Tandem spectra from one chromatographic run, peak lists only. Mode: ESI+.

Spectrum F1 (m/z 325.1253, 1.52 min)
m/z, rel. int.
58.0218, 5
58.0233, 5
66.0505, 5
70.0657, 6
71.8895, 5
80.9834, 5
85.0713, 7
88.0320, 5
113.0598, 12
185.2106, 6
221.1286, 7
223.0938, 7
287.1816, 6
325.1258, 100

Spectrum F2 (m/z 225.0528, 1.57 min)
m/z, rel. int.
83.0493, 50
90.9767, 86
93.0701, 53
95.0855, 53
97.0648, 86
100.1122, 100
107.0856, 48
109.0650, 69
111.0442, 61
119.0857, 55
121.0651, 49
123.0806, 97
125.0600, 81
137.0965, 83
147.0807, 56
149.1329, 50
151.0754, 51
165.0912, 77
167.0704, 58
179.1070, 56
184.9695, 62
191.1072, 56

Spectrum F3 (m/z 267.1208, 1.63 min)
m/z, rel. int.
59.0497, 7
77.0701, 7
86.0965, 12
91.8902, 9
97.0649, 13
123.0807, 23
131.0709, 17
139.9833, 8
148.8145, 7
169.0862, 11
221.1284, 9
263.0101, 8
267.1207, 100

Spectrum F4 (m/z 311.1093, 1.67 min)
m/z, rel. int.
84.0807, 6
85.0285, 8
89.9196, 6
116.0707, 8
121.1014, 7
125.0212, 7
127.0119, 7
153.9274, 7
164.9169, 6
195.0650, 9
209.0787, 9
216.2711, 6
311.1102, 100

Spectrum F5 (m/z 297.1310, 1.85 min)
m/z, rel. int.
55.0548, 4
71.0857, 4
81.0702, 4
84.0810, 5
87.0442, 10
91.8895, 5
110.0714, 4
128.1564, 4
155.0685, 5
209.1156, 11
210.1282, 4
218.2213, 4
223.0950, 4
273.0622, 4
297.1310, 100

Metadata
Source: Mus musculus
Mass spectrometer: Q Exactive
Preparation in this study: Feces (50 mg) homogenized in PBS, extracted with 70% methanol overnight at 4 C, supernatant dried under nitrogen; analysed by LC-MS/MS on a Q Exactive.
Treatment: mono-colonized with Prevotella copri
Material: feces
Dataset: Mono-Colonized GF Reporter Mice
Keywords: Germ-free, Mouse
